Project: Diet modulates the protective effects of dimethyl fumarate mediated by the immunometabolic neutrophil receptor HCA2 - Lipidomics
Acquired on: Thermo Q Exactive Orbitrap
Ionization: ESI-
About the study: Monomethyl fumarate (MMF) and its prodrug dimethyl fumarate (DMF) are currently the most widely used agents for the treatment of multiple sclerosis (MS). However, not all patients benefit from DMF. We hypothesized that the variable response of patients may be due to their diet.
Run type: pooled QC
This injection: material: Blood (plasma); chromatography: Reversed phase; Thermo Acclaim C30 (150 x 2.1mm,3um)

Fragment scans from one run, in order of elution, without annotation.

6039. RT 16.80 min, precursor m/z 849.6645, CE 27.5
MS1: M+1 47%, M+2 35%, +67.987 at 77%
61.9565 5
71.9169 5
78.9594 11
91.9753 32
123.0611 7
168.0439 37
212.9488 7
311.2132 7
683.4119 7
799.6699 100

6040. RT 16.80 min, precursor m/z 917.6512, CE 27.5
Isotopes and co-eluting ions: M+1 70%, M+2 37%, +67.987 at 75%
91.9728 39
91.9791 22
92.9582 8
102.9579 100
127.8268 10
140.1063 11
622.2562 11
689.0999 11
799.6707 36

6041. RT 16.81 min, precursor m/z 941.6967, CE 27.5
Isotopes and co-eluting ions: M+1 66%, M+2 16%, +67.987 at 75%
91.9714 22
91.9776 52
127.0026 100
168.0337 11
235.8958 12
243.1850 14
249.8122 13
384.7491 15
799.6680 24
814.7735 14

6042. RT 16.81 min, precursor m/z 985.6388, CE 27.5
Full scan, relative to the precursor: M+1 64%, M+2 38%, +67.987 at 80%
86.9555 11
91.9741 60
94.8963 11
102.9581 100
112.9870 15
177.1505 12
276.8393 12
284.9753 11
303.2341 13
799.6763 34

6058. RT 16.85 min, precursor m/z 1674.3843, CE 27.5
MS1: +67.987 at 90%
155.8835 4
158.8754 4
217.4889 5
231.7545 6
240.6138 6
251.4977 5
537.6386 9
799.6709 100
800.6369 8
1202.4459 9

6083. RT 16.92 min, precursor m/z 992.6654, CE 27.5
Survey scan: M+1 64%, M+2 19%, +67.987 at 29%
91.9757 68
112.9871 100
271.8976 14
427.0801 16

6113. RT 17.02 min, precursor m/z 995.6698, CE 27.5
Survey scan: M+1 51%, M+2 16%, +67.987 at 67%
87.9105 5
91.9762 20
112.9871 100
168.0445 5
255.9709 6
666.3919 6
799.6733 17
893.2097 5
937.9386 5
960.8182 6

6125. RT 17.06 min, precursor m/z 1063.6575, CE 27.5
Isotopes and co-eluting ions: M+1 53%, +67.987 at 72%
91.9757 44
112.9872 100
115.0395 8
180.9738 14
445.3835 9
455.1776 9
903.3116 10

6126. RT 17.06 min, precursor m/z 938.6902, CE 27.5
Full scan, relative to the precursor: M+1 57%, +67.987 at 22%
89.0369 8
91.9715 18
91.9775 16
191.1161 9
303.2335 100
367.3606 46
592.4326 11
878.6807 12
907.6058 9

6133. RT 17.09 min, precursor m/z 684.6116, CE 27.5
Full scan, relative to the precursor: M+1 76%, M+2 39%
91.9737 100
91.9786 47
95.0254 44
112.0383 40
256.2242 53
391.1863 49

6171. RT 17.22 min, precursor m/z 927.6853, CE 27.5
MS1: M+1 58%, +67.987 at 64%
91.9727 33
91.9788 22
112.9870 100
228.8913 11
264.1292 10
494.6771 10
551.5936 11
640.3749 12
657.6884 11
769.8562 13

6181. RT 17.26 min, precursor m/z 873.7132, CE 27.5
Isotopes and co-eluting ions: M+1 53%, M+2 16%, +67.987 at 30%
78.9593 8
91.9733 19
99.9809 7
168.0440 54
190.2035 8
337.1663 10
424.1022 9
785.8966 10
813.6868 100

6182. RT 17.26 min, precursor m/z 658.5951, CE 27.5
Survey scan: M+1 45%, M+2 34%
60.0581 20
91.9737 100
94.0345 22
109.0462 24
138.9052 23

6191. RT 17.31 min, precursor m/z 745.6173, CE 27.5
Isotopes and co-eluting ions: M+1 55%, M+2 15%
82.8446 1
82.8501 5
91.9727 1
745.6151 100

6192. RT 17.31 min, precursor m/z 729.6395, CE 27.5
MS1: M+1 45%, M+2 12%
61.9882 100
88.0334 5
91.9760 30
117.0045 6
138.9310 7
336.6939 7
456.4706 7
537.3519 6
657.1653 7

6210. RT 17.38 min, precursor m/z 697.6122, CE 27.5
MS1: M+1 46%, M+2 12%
56.9138 5
61.9883 100
87.0147 7
91.9725 20
91.9787 19
114.0616 7
231.1518 8

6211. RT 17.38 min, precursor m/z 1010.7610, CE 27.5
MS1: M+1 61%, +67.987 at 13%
91.9725 100
91.9787 85
112.9872 63
177.0446 32
259.2818 32
327.2335 68
404.8666 34
539.3173 39
787.5036 36
1010.7584 40

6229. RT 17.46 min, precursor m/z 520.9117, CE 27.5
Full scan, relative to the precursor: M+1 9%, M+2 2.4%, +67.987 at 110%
80.0723 40
91.9734 77
93.0201 40
112.9873 100
159.9823 49
376.1176 53

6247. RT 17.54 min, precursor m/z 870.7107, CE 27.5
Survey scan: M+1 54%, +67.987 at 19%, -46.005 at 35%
71.0139 47
76.9920 23
89.0254 78
91.9778 80
101.0256 56
119.0365 41
258.1615 24
648.6623 28
662.6465 100

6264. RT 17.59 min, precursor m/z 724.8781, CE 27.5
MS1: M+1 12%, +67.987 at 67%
63.0688 23
87.1168 30
91.9719 38
91.9772 100
112.9874 50
150.9266 30
160.1506 28
336.7905 29

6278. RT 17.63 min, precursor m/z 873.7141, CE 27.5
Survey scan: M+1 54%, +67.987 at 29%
78.9597 12
91.9745 21
108.1143 8
168.0443 49
196.0222 8
271.2801 8
590.3931 8
718.9666 9
775.8727 8
813.6860 100

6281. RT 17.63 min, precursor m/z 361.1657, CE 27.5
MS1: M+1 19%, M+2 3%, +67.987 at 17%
69.9479 4
71.0144 4
91.9722 5
91.9776 8
107.9516 5
220.1481 11
221.1551 65
236.1061 100
293.1771 30

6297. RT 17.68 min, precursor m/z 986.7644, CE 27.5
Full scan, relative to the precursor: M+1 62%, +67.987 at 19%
89.0896 10
91.9735 36
130.9724 8
259.2415 12
303.2329 100
628.8571 8
639.6440 9
700.5330 14
756.5041 9
986.7638 17

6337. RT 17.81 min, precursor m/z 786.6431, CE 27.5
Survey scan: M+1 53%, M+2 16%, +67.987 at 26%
91.9751 35
281.2489 100
309.2807 16
337.3117 18
522.3904 9
549.5367 8
752.9894 9

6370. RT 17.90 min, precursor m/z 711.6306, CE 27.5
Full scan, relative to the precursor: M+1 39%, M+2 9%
61.9883 100
62.0268 15
91.9738 54
91.9788 18
94.9596 15
118.8765 15
247.1162 17
430.1650 16

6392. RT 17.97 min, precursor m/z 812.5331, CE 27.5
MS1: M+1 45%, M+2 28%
91.9729 100
99.1227 31
118.9060 33
125.0810 28

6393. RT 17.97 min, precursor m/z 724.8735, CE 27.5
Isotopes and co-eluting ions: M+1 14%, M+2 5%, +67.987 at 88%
63.9340 25
91.9741 100
112.9872 35
141.1103 28
168.0986 25
180.9746 28
248.2054 26
272.0330 27
355.3501 28
439.9227 27

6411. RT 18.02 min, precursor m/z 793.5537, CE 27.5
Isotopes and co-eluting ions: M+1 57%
58.9372 31
91.9718 64
91.9780 100
103.9211 44
247.9659 36
263.7378 37
271.2173 35
625.7070 41
744.6438 51

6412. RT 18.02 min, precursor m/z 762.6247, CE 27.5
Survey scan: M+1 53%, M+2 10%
54.0023 25
68.9099 25
73.9537 26
89.0403 25
91.9746 100
112.9870 88
289.1306 30
313.9364 28
358.0603 27
736.8878 31

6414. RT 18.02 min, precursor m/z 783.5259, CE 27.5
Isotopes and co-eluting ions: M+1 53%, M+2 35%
81.9120 24
91.9765 100
103.9216 46
107.1033 24
111.9315 23
119.8552 26
176.8625 26
472.2011 27

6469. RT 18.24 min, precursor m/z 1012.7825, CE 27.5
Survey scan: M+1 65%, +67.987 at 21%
91.9726 45
91.9787 35
281.2503 17
283.2430 65
327.2334 100
642.2904 15
661.2770 15
698.5555 15
702.5441 15
1012.7696 28

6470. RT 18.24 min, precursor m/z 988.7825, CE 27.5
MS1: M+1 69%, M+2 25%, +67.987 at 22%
69.9852 6
88.9339 6
91.9764 33
101.8722 6
331.2645 100
332.6545 6
674.5103 9
761.4795 10
799.7792 9
988.7866 21

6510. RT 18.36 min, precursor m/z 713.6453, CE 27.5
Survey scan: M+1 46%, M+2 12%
61.9882 100
65.9254 16
91.9737 42
129.1692 17
207.0110 17
227.9261 18
244.1570 17
398.2829 18
619.3024 17
631.3008 16

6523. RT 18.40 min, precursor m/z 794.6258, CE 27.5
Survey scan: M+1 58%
91.9747 16
219.0666 17
287.1280 4
452.7478 4
602.2719 4
764.5765 16
779.5994 100
794.6307 6

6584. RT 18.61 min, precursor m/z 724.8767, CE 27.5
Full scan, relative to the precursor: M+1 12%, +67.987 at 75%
70.0915 26
91.9751 100
112.9876 57
137.1180 28
203.2218 27
248.9609 65

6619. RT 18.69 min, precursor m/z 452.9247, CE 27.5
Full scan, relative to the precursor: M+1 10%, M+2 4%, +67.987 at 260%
66.9040 7
91.9715 8
91.9768 19
98.0552 8
112.9870 100
180.9740 9
218.1781 8
291.0100 8

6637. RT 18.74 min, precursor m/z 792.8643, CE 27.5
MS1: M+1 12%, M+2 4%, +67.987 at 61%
91.9739 88
91.9791 44
112.9874 100
180.9742 53
248.9613 98

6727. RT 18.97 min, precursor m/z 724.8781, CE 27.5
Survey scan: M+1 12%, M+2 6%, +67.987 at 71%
62.0045 20
83.9672 22
91.9758 100
112.9869 45
192.2139 23
248.9601 31
378.4274 29

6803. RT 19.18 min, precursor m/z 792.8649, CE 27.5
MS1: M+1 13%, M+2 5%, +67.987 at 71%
91.9728 100
91.9791 75
112.9868 71
125.9575 32
248.9621 50
617.4047 43
747.9395 39

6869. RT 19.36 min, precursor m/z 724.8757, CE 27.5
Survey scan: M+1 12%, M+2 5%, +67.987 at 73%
66.9404 29
91.9711 49
91.9768 100
112.9870 68
150.9816 31
217.9922 31
248.9610 32
497.7176 34
639.9266 42
669.7883 34

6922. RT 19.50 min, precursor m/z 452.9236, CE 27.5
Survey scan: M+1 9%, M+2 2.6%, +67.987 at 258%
85.0356 9
89.0671 11
91.9736 17
112.9872 100
180.9743 12
229.0715 9
248.3100 9
371.9986 14

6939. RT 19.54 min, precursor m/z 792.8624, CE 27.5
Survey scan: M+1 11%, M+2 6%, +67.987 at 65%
91.9758 100
112.9868 31
422.7397 26
433.3107 25
467.8335 27
551.1574 26
559.4423 28
630.8242 27
656.5447 28
677.2325 27

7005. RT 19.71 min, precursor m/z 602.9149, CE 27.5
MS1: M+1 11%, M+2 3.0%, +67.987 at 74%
91.9726 72
91.9776 82
101.9522 44
112.9872 100
157.0358 47
158.0733 54
241.9516 51

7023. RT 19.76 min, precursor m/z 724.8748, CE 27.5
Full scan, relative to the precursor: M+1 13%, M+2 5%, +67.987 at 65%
91.9741 100
112.9875 63
116.9085 27
212.8058 28
248.9606 40
341.9306 29
448.0246 32
630.9432 28
635.9153 31
688.8661 27

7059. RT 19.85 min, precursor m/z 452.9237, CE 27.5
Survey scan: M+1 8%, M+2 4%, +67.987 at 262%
79.0453 14
89.9385 15
91.9762 32
112.9872 100
151.8098 14
180.9735 19
264.0508 17
314.6840 17
326.0225 15
387.6792 17

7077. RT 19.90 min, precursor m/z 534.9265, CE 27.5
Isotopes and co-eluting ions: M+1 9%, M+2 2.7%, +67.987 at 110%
58.0131 35
91.9737 100
131.1653 41
272.2424 40
282.6969 47

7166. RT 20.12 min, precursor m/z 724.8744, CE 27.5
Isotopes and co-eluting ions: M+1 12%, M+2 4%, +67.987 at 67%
91.9732 72
112.9874 58
130.0912 35
248.9605 100
299.0416 42

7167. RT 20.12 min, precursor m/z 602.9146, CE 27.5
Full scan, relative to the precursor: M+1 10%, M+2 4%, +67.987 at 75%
78.9126 47
91.9769 87
112.9871 100
268.8936 57
269.3250 53
400.0578 59
507.1700 60

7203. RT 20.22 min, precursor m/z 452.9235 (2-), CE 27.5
91.9753 100
112.9872 76
135.3582 38
180.9723 42
187.5803 34
187.7434 35
371.5335 42
374.3306 39
419.6722 39
727.1006 41

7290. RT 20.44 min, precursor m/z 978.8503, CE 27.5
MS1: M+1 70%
91.9766 100
303.2324 67
345.3008 23
424.0388 27
919.4445 25

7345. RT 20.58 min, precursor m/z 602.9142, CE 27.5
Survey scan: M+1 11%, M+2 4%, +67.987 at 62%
61.0732 28
61.9043 36
70.0981 29
71.8854 32
91.9762 100
112.9869 53
145.0309 34
176.1723 30
319.0731 31

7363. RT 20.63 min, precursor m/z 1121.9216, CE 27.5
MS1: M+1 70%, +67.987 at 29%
78.9595 23
91.9742 22
168.0441 46
281.2485 71
283.2639 26
326.0332 14
650.9451 12
777.6281 13
779.6462 100
1061.8915 61

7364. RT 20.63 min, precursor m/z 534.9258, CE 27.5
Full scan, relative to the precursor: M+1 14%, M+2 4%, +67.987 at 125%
77.0002 16
91.9750 100
104.8602 15
149.0297 16
209.1092 17
419.7886 18

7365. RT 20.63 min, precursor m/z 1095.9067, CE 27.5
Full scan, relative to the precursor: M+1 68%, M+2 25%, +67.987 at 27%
78.9596 20
91.9755 100
168.0438 23
255.2340 69
482.7087 20
751.6179 23
753.6313 50
779.6481 93
791.5870 23
1035.8806 73

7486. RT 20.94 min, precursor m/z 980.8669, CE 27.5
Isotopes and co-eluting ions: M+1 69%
89.8868 21
91.9772 100
122.9804 23
125.9452 24
213.2557 26
239.1914 22
292.7935 25
303.2333 45
377.1573 23
496.9740 25

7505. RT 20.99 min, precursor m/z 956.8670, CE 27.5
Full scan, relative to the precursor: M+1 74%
91.9741 100
279.2330 62
329.6704 19
888.2972 25

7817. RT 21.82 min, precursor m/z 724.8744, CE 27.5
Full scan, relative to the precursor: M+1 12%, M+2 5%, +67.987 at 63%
57.0722 39
91.9732 100
91.9785 100
721.6503 58

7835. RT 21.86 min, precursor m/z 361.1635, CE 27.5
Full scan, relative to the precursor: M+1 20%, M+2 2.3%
72.9026 16
86.1043 17
91.9770 37
107.0222 18
209.8224 17
210.8170 17
221.1553 87
236.1058 100
259.1587 17
293.1767 37

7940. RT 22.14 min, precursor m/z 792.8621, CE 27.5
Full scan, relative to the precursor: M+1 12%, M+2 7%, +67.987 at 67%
91.9758 82
112.9872 100
148.1932 32
167.9700 33
180.9738 52
231.9120 32
248.9613 93
450.8633 35
601.5944 33
727.2618 33

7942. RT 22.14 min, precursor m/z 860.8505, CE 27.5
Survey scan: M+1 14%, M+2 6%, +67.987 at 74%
91.9720 57
91.9776 51
112.9877 74
152.9109 30
180.9743 31
248.9621 100
374.6643 32
502.0233 32
736.5034 30
838.6187 31

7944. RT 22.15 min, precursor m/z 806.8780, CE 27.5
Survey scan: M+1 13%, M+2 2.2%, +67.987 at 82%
91.9733 100
91.9795 50
112.9869 49
197.8544 32
248.9614 62
343.0843 32
378.1992 29
683.4561 37

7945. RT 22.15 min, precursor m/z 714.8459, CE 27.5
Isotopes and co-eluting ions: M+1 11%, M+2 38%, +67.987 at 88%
89.0376 33
91.9719 58
91.9772 100
112.9871 54
140.8806 35
228.9582 36
238.2478 35

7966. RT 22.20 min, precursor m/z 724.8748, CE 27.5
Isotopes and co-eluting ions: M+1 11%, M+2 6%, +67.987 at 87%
76.0663 30
91.9733 100
112.9876 63
248.9610 74
454.7086 31

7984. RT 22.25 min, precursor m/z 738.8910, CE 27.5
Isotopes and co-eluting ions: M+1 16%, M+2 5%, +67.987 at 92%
61.9001 32
91.9722 89
91.9781 100
112.9869 62
317.2320 42
578.6159 49
594.0523 43

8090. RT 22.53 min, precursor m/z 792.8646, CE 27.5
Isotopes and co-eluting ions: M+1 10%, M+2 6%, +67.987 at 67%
72.9221 24
75.0567 34
91.9730 100
112.9873 69
248.9599 62
316.9491 48
555.8120 29

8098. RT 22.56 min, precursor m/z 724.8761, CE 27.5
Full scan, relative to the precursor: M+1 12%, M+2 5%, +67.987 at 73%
52.9099 20
91.9762 100
112.9872 44
248.9615 32
489.5393 30

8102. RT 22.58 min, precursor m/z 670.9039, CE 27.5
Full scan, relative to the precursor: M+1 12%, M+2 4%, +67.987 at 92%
63.0043 25
91.9759 100
112.9875 57
152.0681 31
366.4363 38

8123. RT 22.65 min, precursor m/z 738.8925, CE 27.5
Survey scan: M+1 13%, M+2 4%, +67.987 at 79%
91.9749 100
181.2350 27
279.2714 25
339.0500 27
680.5609 32

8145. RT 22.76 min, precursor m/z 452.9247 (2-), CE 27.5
91.9727 38
91.9778 34
112.9871 100
138.3348 18
237.5847 19
323.5587 21
457.8418 21
461.7444 20
724.2280 21
785.5150 19

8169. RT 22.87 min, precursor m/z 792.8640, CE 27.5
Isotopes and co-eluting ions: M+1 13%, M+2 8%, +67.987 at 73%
91.9772 100
93.9649 27
112.9873 66
128.0026 31
150.9884 29
245.9357 33
248.9611 90
333.0905 35
527.1213 33
692.6144 35

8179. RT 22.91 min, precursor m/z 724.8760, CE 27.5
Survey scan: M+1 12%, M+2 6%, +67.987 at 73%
55.0047 30
91.9734 100
112.9873 38
248.9618 33
463.8843 29

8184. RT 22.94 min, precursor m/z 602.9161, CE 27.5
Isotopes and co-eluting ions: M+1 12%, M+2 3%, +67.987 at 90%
53.9626 23
66.0810 31
91.9757 100
581.3692 32

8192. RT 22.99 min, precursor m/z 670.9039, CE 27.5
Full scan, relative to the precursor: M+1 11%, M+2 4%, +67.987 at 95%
91.9743 100
156.1753 25
190.9911 28
206.8255 29

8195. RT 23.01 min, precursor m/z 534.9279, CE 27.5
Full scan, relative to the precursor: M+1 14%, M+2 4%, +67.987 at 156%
52.0726 25
58.0033 33
91.9756 100
112.9873 46
113.1228 30
128.0646 35

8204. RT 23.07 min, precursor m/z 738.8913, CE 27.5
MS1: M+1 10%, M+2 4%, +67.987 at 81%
91.9753 100
112.9868 27
114.9030 22
522.0605 26

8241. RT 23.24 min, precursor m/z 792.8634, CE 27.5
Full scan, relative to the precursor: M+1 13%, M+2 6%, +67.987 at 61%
91.9727 100
91.9789 64
112.9874 54
178.9296 37
241.8399 37
248.9606 75
290.2334 41
445.0218 42
504.8048 36
539.4481 40

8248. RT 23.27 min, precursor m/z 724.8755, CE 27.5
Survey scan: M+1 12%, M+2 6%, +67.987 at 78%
72.8978 24
82.9639 22
91.9744 100
91.9795 25
112.9872 46
248.9614 47
321.2315 29
714.2346 30

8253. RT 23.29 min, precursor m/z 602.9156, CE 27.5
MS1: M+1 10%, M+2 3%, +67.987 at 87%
85.8813 37
87.1179 39
91.9734 100
91.9786 59
112.9874 67
260.9244 43
314.3484 38
366.8745 38
376.7459 38
422.9946 43

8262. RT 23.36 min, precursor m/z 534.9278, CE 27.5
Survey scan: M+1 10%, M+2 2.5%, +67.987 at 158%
62.7303 30
72.7955 39
74.6305 31
91.9750 100
121.8444 36
127.4518 34
143.5910 31
239.4948 39
311.6006 35
462.1374 40

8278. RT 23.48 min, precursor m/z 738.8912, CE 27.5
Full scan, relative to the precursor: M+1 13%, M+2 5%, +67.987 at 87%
91.9769 100
92.1146 19
112.9875 32
137.1055 25
248.9611 27
273.1375 26
283.9269 25
495.1353 24

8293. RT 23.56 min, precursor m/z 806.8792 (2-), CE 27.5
112.9868 42
157.1665 35
158.8383 32
225.6621 41
248.9605 100
252.7822 38
257.7990 37
316.9463 72
354.4751 41
748.7683 51

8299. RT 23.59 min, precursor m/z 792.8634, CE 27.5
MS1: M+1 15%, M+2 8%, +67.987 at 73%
91.9768 100
112.9877 82
180.9754 34
248.9614 51
301.2203 30
586.6448 32

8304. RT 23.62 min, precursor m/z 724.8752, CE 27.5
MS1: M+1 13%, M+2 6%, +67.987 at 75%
59.9031 33
91.9726 100
91.9789 70
102.9613 35
112.9875 88
180.9766 38
248.9606 52
385.8998 39
449.5033 40
549.5179 52

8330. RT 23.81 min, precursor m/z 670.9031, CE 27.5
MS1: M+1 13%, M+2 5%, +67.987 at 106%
51.1308 23
54.5883 21
56.2807 27
91.9759 100
109.3978 23
112.9866 35
275.2950 29

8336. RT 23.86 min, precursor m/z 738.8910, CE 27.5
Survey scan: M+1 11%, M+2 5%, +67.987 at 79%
91.9764 100
96.9527 21
112.9878 25
172.8149 24
272.9603 28
421.1743 27
512.2568 27
618.3661 27

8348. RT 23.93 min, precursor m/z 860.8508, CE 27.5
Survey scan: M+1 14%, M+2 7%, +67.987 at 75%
91.9721 44
91.9780 77
112.9871 64
248.9611 100
285.2519 40
310.2295 31
404.7269 34
435.8650 31
590.6509 31
625.5601 33

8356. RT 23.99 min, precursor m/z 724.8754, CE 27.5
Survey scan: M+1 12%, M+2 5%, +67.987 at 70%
91.9754 100
105.9361 28
112.9872 50
115.9389 30
248.9612 43
305.0194 26
316.9495 35
348.3828 25
355.9361 27
524.1053 30

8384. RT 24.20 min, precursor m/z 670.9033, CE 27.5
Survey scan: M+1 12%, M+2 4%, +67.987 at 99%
91.9766 100
112.9873 46
233.2291 32
465.2409 33
578.6000 35
581.1553 33

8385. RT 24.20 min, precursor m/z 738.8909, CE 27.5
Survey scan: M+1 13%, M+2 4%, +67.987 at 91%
91.9746 100
91.9802 33
215.2372 26
229.9204 26
309.1647 24
309.7408 25
321.0106 25
375.8574 28
411.9923 26
517.2609 29

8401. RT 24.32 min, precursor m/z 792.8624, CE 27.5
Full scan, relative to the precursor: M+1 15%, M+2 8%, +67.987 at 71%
91.9760 100
112.9868 59
167.1159 21
248.9606 62
723.5818 27

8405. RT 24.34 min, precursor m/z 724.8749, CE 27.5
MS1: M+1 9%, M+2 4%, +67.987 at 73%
91.9720 100
91.9776 80
112.9873 88
314.7830 57
330.0981 49
364.2758 53
561.8201 56

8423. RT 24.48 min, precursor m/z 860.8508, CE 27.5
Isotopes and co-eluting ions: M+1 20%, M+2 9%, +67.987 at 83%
91.9746 87
112.9873 58
214.0496 43
248.9611 100
316.9474 57
345.6794 31
365.0731 33
550.6998 33
562.2656 31
749.7042 34

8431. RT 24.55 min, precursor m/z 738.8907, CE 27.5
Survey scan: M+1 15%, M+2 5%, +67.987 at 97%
91.9750 100
112.9877 29
174.7919 27
250.8504 29
427.2016 24
452.8561 24
475.5294 25

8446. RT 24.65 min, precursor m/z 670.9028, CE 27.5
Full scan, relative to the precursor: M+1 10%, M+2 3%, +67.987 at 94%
59.9002 35
68.0926 31
91.9772 100
200.8571 45
495.3309 45
516.4676 43

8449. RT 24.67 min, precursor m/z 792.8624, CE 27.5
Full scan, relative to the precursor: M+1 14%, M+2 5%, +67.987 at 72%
91.9738 100
112.9873 44
180.9745 23
248.9603 70
501.4629 29
708.7979 27
712.1729 30

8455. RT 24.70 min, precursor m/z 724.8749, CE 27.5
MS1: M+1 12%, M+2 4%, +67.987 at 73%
91.9766 100
100.1090 22
112.9873 48
162.2004 28
180.9740 30
193.9751 26
223.9742 24
248.9641 30
385.0451 28
497.4127 26

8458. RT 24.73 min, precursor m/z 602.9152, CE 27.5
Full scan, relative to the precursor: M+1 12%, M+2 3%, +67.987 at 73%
91.9761 100
112.9870 68
222.2746 33
223.0924 40
307.1879 32
533.7392 38
579.1772 33

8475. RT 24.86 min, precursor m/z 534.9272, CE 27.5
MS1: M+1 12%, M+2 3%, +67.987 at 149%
72.5357 39
91.3247 48
91.9728 61
91.9777 100
134.4501 48
183.6695 49
277.4186 47
472.6403 49

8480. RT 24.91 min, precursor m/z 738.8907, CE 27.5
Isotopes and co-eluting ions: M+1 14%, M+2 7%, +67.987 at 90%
59.9411 34
64.9032 33
80.9855 38
91.9772 100
102.0749 35
112.9875 78
115.1462 33
116.1419 31
369.2499 40
631.4946 40

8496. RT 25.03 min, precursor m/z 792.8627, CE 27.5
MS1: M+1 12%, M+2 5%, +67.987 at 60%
91.9744 100
112.9872 50
180.9747 29
248.9612 80
301.2098 26
633.9415 26
740.9886 35
